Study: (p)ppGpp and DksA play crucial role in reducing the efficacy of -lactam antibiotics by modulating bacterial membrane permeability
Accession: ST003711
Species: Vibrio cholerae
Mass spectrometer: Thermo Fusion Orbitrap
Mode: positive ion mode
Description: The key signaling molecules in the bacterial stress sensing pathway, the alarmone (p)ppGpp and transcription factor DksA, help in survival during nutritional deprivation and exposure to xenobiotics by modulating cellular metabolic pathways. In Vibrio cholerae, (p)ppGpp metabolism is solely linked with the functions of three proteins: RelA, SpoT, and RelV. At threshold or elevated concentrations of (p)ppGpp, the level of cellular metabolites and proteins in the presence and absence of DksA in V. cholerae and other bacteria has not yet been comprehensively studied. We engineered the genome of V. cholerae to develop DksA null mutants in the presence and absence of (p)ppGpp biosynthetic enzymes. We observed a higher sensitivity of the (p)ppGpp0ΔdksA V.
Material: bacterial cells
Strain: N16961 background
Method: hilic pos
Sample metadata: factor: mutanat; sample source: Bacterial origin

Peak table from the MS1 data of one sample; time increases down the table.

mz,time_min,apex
355.0115,18.46,4.5e3
95.0605,18.46,4.5e3
263.2493,18.49,9.4e3
125.0962,18.49,6.8e3
485.0735,18.49,5.8e3
109.1013,18.49,5.4e3
141.0053,18.49,4.8e3
183.1016,18.51,6.0e3
243.2319,18.51,4.9e3
141.0911,18.54,5.7e3
172.8514,18.54,5.0e3
201.1485,18.54,4.5e3
153.1274,18.57,1.5e4
219.0176,18.57,1.1e4
176.0230,18.57,9.1e3
195.1226,18.57,7.8e3
200.0230,18.60,5.5e4
276.2534,18.60,6.0e3
274.2459,18.60,5.4e3
127.1118,18.60,4.8e3
247.2268,18.63,2.2e4
234.2428,18.63,1.3e4
371.1013,18.63,1.2e4
164.1363,18.63,6.9e3
215.1642,18.63,6.7e3
104.0788,18.63,5.1e3
140.1152,18.66,1.1e4
570.6797,18.66,5.2e3
289.1412,18.66,4.6e3
221.1536,18.69,7.6e3
538.1626,18.69,5.3e3
246.7898,18.69,5.3e3
256.1908,18.69,5.0e3
269.2476,18.72,5.5e3
263.2493,18.75,8.1e3
155.1431,18.75,6.1e3
73.0649,18.75,6.1e3
99.1170,18.78,8.9e3
133.0860,18.78,8.8e3
175.1329,18.81,9.7e3
136.0757,18.81,7.6e3
229.1435,18.84,4.7e3
171.1380,18.87,1.2e4
118.0686,18.90,5.9e3
185.1536,18.93,8.3e3
128.0707,18.93,5.5e3
163.1329,18.96,5.9e4
203.0855,18.96,9.9e3
124.0394,19.02,3.0e4
217.1071,19.02,1.5e4
203.0811,19.02,9.3e3
195.1228,19.02,8.7e3
297.2173,19.05,2.4e4
111.1169,19.05,1.6e4
180.1594,19.05,8.9e3
81.0700,19.05,8.5e3
410.7203,19.05,5.0e3
86.0602,19.08,5.9e3
426.6945,19.11,6.4e3
292.7927,19.13,4.6e3
123.0554,19.16,3.1e4
159.1128,19.16,9.2e3
132.0656,19.16,6.8e3
113.0710,19.16,5.2e3
200.1282,19.16,4.9e3
241.2163,19.19,8.4e3
150.0267,19.19,5.2e3
84.0445,19.19,5.2e3
104.0707,19.22,8.2e3
392.6577,19.22,5.6e3
279.2723,19.25,5.2e4
289.2738,19.25,3.1e4
272.2220,19.25,1.0e4
167.1067,19.25,6.4e3
194.1176,19.28,3.7e4
222.1125,19.28,6.6e3
366.7307,19.28,4.7e3
166.0863,19.31,1.2e4
253.2162,19.31,5.9e3
484.6529,19.31,4.7e3
375.0794,19.37,1.0e4
440.2677,19.37,6.5e3
299.2581,19.40,1.5e4
460.2940,19.40,8.9e3
134.0635,19.40,6.0e3
416.2677,19.40,5.1e3
124.0870,19.40,4.9e3
389.0951,19.43,3.0e4
100.0758,19.43,1.1e4
373.1212,19.43,1.0e4
463.0276,19.43,9.8e3
447.0538,19.43,5.5e3
403.1107,19.46,3.1e4
150.1125,19.46,1.4e4
378.6751,19.46,5.5e3
172.8514,19.46,5.4e3
417.1265,19.49,5.5e3
363.7098,19.49,4.7e3
318.8428,19.52,7.5e3
414.6181,19.52,5.7e3
